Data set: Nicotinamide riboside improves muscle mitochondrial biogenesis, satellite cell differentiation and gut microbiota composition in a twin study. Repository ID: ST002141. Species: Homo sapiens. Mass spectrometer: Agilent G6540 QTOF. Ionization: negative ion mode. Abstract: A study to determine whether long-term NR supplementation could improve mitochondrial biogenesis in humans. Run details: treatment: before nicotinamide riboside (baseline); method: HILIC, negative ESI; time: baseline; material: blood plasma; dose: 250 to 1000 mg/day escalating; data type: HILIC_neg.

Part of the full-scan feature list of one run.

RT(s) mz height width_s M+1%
86 420.997 1.2e3 6 -
86 685.004 1.0e3 10 -
86 665.002 9.6e2 14 -
86 781.001 9.4e2 15 -
86 817.010 8.6e2 23 -
86 657.000 8.3e2 18 -
86 889.013 8.2e2 17 -
87 504.998 1.2e3 23 -
87 535.000 1.1e3 12 -
87 312.991 1.0e3 26 -
87 286.992 9.5e2 6 -
87 675.003 9.4e2 55 -
87 334.990 9.4e2 2 -
87 460.997 9.1e2 37 -
87 528.994 8.7e2 7 -
87 423.000 1.1e3 4 -
87 571.001 1.1e3 31 -
87 691.006 9.8e2 18 -
87 494.994 9.3e2 10 -
87 666.998 9.3e2 13 -
87 769.005 8.8e2 56 -
87 661.009 8.1e2 5 -
87 428.996 8.0e2 13 -
88 346.996 1.3e3 26 -
88 568.998 1.1e3 22 -
88 550.997 1.1e3 11 -
88 518.992 1.0e3 12 -
88 800.998 9.3e2 7 -
88 332.993 8.8e2 6 -
88 543.002 8.8e2 6 -
88 891.007 8.7e2 15 -
88 608.994 8.5e2 10 -
88 330.981 1.0e3 3 -
88 597.004 1.0e3 12 -
88 240.991 8.8e2 16 -
88 743.013 8.0e2 9 -
89 458.995 1.2e3 29 -
89 450.993 1.2e3 10 -
89 430.996 1.1e3 15 -
89 412.997 1.1e3 13 -
89 620.994 9.4e2 18 -
89 630.998 9.1e2 13 -
89 737.002 9.0e2 48 -
89 759.002 9.0e2 7 -
89 547.005 8.5e2 4 -
90 526.996 1.1e3 20 -
90 612.999 9.4e2 4 -
90 176.997 8.9e2 18 -
90 380.995 8.9e2 22 -
90 552.997 8.7e2 13 -
90 334.993 8.4e2 3 -
90 801.012 8.3e2 7 -
90 670.995 8.2e2 17 -
90 793.004 8.1e2 16 -
90 344.982 1.0e3 7 -
90 719.007 1.0e3 7 -
90 575.005 9.6e2 4 -
90 735.007 9.6e2 26 -
90 538.996 9.5e2 20 -
90 524.999 9.4e2 6 -
90 362.996 9.3e2 16 -
90 546.219 9.0e2 3 -
90 530.994 8.5e2 12 -
90 580.995 8.4e2 9 -
90 304.994 8.4e2 6 -
90 835.012 8.0e2 23 -
91 536.999 1.0e3 15 -
91 426.992 9.9e2 6 -
91 755.005 9.5e2 12 -
91 535.003 9.2e2 2 -
91 646.998 9.1e2 62 -
91 680.991 8.8e2 4 -
91 703.000 8.8e2 13 -
91 766.997 8.5e2 17 -
91 502.996 1.1e3 51 -
91 626.996 8.9e2 6 -
91 837.005 8.2e2 17 -
91 763.008 8.2e2 25 -
92 529.000 1.1e3 6 -
92 280.988 8.8e2 10 -
92 639.002 8.7e2 14 -
92 352.992 8.5e2 23 -
93 649.002 1.0e3 28 -
93 372.995 1.0e3 6 -
93 478.996 9.7e2 9 -
93 418.995 9.5e2 8 -
93 661.002 8.8e2 11 -
93 316.987 8.7e2 7 -
93 609.002 8.3e2 59 -
93 669.006 1.0e3 15 -
93 715.007 1.0e3 7 -
93 611.005 9.5e2 32 -
93 592.994 9.2e2 6 -
93 302.991 8.7e2 5 -
93 586.998 8.1e2 7 -
94 444.993 1.1e3 56 -
94 379.001 8.8e2 10 -
95 456.993 1.2e3 19 -
95 442.995 9.8e2 10 -
95 388.993 9.7e2 8 -
95 428.991 8.9e2 5 -
95 789.003 8.8e2 56 -
95 462.996 9.6e2 16 -
95 342.982 9.3e2 7 -
95 194.103 9.1e2 2 -
95 446.993 8.3e2 4 -
96 392.991 9.7e2 18 -
96 421.000 8.8e2 2 -
96 242.989 8.3e2 10 -
96 745.009 8.0e2 2 -
96 546.995 1.1e3 10 -
96 564.993 9.2e2 10 -
96 386.996 8.6e2 11 -
96 741.005 8.3e2 25 -
96 321.000 8.0e2 8 -
97 520.993 9.9e2 29 -
97 292.987 9.3e2 23 -
97 464.990 9.3e2 4 -
97 694.998 8.9e2 3 -
97 654.993 8.7e2 4 -
97 539.003 8.6e2 4 -
97 334.994 8.5e2 7 -
97 448.992 8.2e2 6 -
97 799.003 8.0e2 61 -
98 508.987 1.1e3 9 -
98 284.993 9.3e2 5 -
98 405.000 9.3e2 10 -
98 298.998 8.7e2 6 -
98 635.003 1.1e3 15 -
98 314.988 1.0e3 6 -
98 394.988 9.8e2 8 -
98 602.992 9.3e2 6 -
98 466.993 9.3e2 14 -
98 829.004 8.1e2 8 -
99 344.985 1.2e3 7 -
99 458.992 1.1e3 28 -
99 666.999 1.1e3 32 -
99 619.003 1.1e3 31 -
99 488.997 1.0e3 22 -
99 549.000 1.0e3 32 -
99 610.996 1.0e3 29 -
99 498.998 9.3e2 7 -
99 590.992 9.3e2 7 -
99 714.996 8.4e2 11 -
100 613.000 8.4e2 37 -
100 614.998 8.4e2 12 -
100 851.004 8.1e2 17 -
101 434.996 1.0e3 42 -
101 362.988 8.3e2 5 -
101 259.000 1.3e3 10 -
101 423.004 1.1e3 17 -
101 370.995 1.0e3 19 -
101 709.002 9.3e2 51 -
101 453.000 8.8e2 18 -
102 426.995 1.0e3 10 -
102 368.993 1.0e3 7 -
102 738.994 9.8e2 3 -
102 378.996 9.2e2 10 -
102 468.995 9.0e2 12 -
102 291.000 8.7e2 6 -
102 803.003 8.3e2 43 -
102 312.994 8.1e2 9 -
102 448.997 1.2e3 22 -
102 226.995 1.1e3 14 -
102 256.987 9.9e2 56 -
102 572.991 9.7e2 4 -
102 650.996 9.6e2 15 -
102 478.991 9.6e2 8 -
102 410.991 9.4e2 13 -
102 683.002 9.1e2 35 -
103 483.000 1.1e3 5 -
103 438.999 1.1e3 9 -
103 534.996 1.0e3 9 -
103 332.999 9.5e2 17 -
103 773.004 9.2e2 51 -
103 547.002 9.2e2 16 -
103 354.990 9.1e2 4 -
104 400.993 1.1e3 4 -
104 368.988 1.1e3 6 -
104 476.278 1.1e3 3 -
104 404.999 1.0e3 6 -
104 518.999 9.1e2 4 -
104 442.996 8.6e2 7 -
104 360.995 1.0e3 9 -
104 728.999 9.7e2 15 -
104 805.005 9.7e2 13 -
104 472.996 9.4e2 14 -
104 262.993 8.6e2 29 -
104 510.994 8.4e2 17 -
104 290.995 8.1e2 7 -
105 587.001 9.4e2 11 -
105 524.997 9.0e2 23 -
105 476.989 8.6e2 7 -
105 630.997 8.5e2 15 -
105 733.008 8.2e2 12 -
106 487.002 1.0e3 6 -
106 715.005 9.8e2 10 -
106 330.993 8.4e2 9 -
106 671.002 8.4e2 21 -
106 792.997 8.4e2 5 -
106 432.994 1.2e3 14 -
106 676.997 1.1e3 16 -
106 605.006 9.9e2 4 -
106 296.997 9.7e2 27 -
106 382.991 9.1e2 6 -
106 314.994 8.8e2 5 -
106 700.998 8.7e2 9 -
106 735.002 8.7e2 29 -
106 602.992 8.6e2 4 -
106 627.002 8.5e2 11 -
106 348.993 8.3e2 13 -
106 380.992 8.0e2 6 -
107 314.989 1.1e3 4 -
107 438.994 1.0e3 19 -
107 566.994 1.0e3 12 -
107 779.004 9.3e2 18 -
107 711.009 8.8e2 6 -
107 450.989 1.1e3 15 -
107 695.005 1.1e3 10 -
107 590.994 1.0e3 4 -
107 474.994 9.7e2 18 -
107 382.997 9.3e2 5 -
107 288.994 9.1e2 11 -
107 394.986 8.5e2 5 -
107 782.993 8.2e2 5 -
108 362.992 1.2e3 5 -
108 581.002 1.1e3 54 -
108 512.999 1.0e3 16 -
108 316.986 1.0e3 5 -
108 344.990 9.9e2 23 -
108 622.998 9.7e2 49 -
108 797.004 9.3e2 65 -
108 561.004 8.7e2 9 -
108 787.002 8.6e2 13 -
109 268.989 1.2e3 5 -
109 473.002 1.1e3 9 -
109 322.997 1.1e3 2 -
109 679.003 1.1e3 53 -
109 629.001 1.1e3 42 -
109 398.999 1.0e3 31 -
109 494.993 9.7e2 12 -
109 771.006 9.0e2 17 -
109 586.994 8.3e2 4 -
109 855.011 8.2e2 6 -
110 564.995 1.1e3 7 -
110 368.993 1.1e3 9 -
110 370.998 9.7e2 21 -
110 575.003 9.2e2 10 -
110 486.998 8.9e2 7 -
110 464.998 1.2e3 52 -
110 653.004 1.0e3 21 -
110 410.993 8.8e2 21 -
110 702.998 8.6e2 22 -
110 606.996 8.5e2 14 -
110 378.990 8.5e2 9 -
111 418.991 1.2e3 40 -
111 392.992 1.0e3 6 -
111 747.003 9.7e2 46 -
111 579.000 8.7e2 26 -
111 616.995 8.1e2 8 -
112 306.999 1.1e3 12 -
112 501.001 1.0e3 6 -
112 478.998 9.6e2 23 -
112 366.998 9.4e2 4 -
112 298.996 8.8e2 37 -
112 815.007 8.5e2 18 -
112 689.002 8.3e2 22 -
112 933.011 8.1e2 12 -
112 714.993 8.0e2 4 -
112 588.998 9.6e2 20 -
112 801.005 8.6e2 26 -
112 701.002 8.5e2 34 -
112 284.997 8.5e2 23 -
112 656.998 8.3e2 9 -
113 348.996 1.0e3 4 -
113 505.000 1.0e3 10 -
113 595.005 9.7e2 3 -
113 316.994 9.6e2 8 -
113 643.007 8.3e2 10 -
113 887.006 8.0e2 12 -
113 388.998 1.1e3 15 -
113 664.999 9.2e2 34 -
113 727.004 8.2e2 56 -
113 240.991 8.0e2 9 -
114 450.997 1.1e3 7 -
114 456.994 1.1e3 26 -
114 462.997 1.0e3 20 -
114 687.003 1.0e3 30 -
114 417.000 1.0e3 18 -
114 476.997 9.1e2 7 -
114 634.997 8.8e2 20 -
114 119.036 8.8e2 23 -
114 384.990 8.8e2 7 -
114 230.987 8.7e2 20 -
114 857.007 8.1e2 32 -
115 567.002 1.2e3 9 -
115 436.995 1.1e3 51 -
115 438.999 1.0e3 5 -
115 454.994 1.0e3 7 -
115 466.998 1.0e3 8 -
115 420.998 9.9e2 23 -
115 638.998 9.3e2 23 -
115 528.997 9.2e2 10 -
115 364.991 8.6e2 18 -
115 498.263 8.3e2 4 -
115 346.993 8.3e2 7 -
115 661.007 8.2e2 8 -
115 338.996 1.2e3 32 -
115 404.997 1.1e3 20 -
115 542.997 9.7e2 18 -
115 536.999 9.7e2 20 -
115 600.998 9.0e2 13 -
115 336.988 8.3e2 12 -
115 843.013 7.9e2 15 -
116 428.992 1.0e3 7 -
116 636.997 9.0e2 11 -
116 333.000 8.9e2 7 -
116 615.001 8.9e2 10 -
116 558.993 8.6e2 5 -
116 494.992 8.5e2 6 -
116 394.984 8.5e2 10 -
116 296.994 8.2e2 4 -
117 482.993 1.2e3 12 -
117 518.996 1.1e3 16 -
117 602.994 9.8e2 11 -
117 544.993 9.8e2 13 -
117 510.996 8.5e2 16 -
117 212.980 8.4e2 16 -
117 837.002 8.0e2 21 -
117 341.002 1.2e3 18 -
117 336.993 1.1e3 24 -
117 538.994 1.0e3 24 -
117 432.997 9.9e2 43 -
117 583.000 9.5e2 12 -
117 449.001 9.4e2 12 -
117 655.002 8.5e2 25 -
117 765.004 8.3e2 30 -
117 278.988 8.1e2 14 -
117 442.997 8.1e2 24 -
118 342.990 1.2e3 10 -
118 498.998 1.0e3 20 -
118 292.988 9.4e2 21 -
118 550.993 8.8e2 9 -
118 486.996 8.5e2 10 -
118 294.988 1.1e3 5 -
118 428.998 1.0e3 6 -
118 446.993 9.4e2 20 -
118 751.007 9.0e2 5 -
118 334.993 8.0e2 12 -
118 635.005 8.0e2 4 -
119 318.986 1.2e3 19 -
119 312.992 1.1e3 17 -
119 716.999 9.3e2 39 -
119 673.009 8.2e2 21 -
120 506.995 1.0e3 17 -
120 417.000 1.1e3 13 -
120 500.999 9.3e2 6 -
120 354.991 9.1e2 32 -
120 526.999 8.9e2 21 -
120 559.002 8.4e2 17 42
120 386.998 8.0e2 6 -
121 338.990 1.2e3 12 -
121 465.007 1.2e3 10 -
121 368.992 1.0e3 17 -
121 438.996 9.7e2 3 -
121 578.995 9.5e2 10 -
121 420.993 8.6e2 9 -
121 384.997 8.0e2 8 -
121 157.036 7.9e2 4 -
121 346.997 1.0e3 12 -
121 833.010 1.0e3 17 -
122 568.998 9.6e2 18 -
122 564.998 9.3e2 23 -
122 295.028 8.3e2 3 -
122 280.985 8.0e2 7 -
123 426.989 1.1e3 32 -
123 314.991 1.0e3 26 -
123 504.996 9.9e2 12 -
123 696.995 9.1e2 4 -
123 640.999 8.1e2 20 -
123 259.001 1.1e3 24 -
123 324.995 1.0e3 8 -
123 484.993 1.0e3 17 -
123 516.999 9.4e2 13 -
123 388.999 8.5e2 6 -
123 663.001 8.5e2 45 -
124 547.005 9.2e2 9 -
124 648.996 9.1e2 24 -
124 296.998 9.1e2 23 -
124 697.002 8.5e2 43 -
124 688.999 8.4e2 37 -
124 458.994 1.2e3 8 -
124 532.998 1.1e3 43 -
124 422.999 1.1e3 29 -
124 339.001 1.0e3 8 -
124 626.995 8.6e2 4 -
125 226.995 1.3e3 13 -
125 344.987 1.1e3 6 -
125 616.998 9.9e2 42 -
125 457.000 9.2e2 6 -
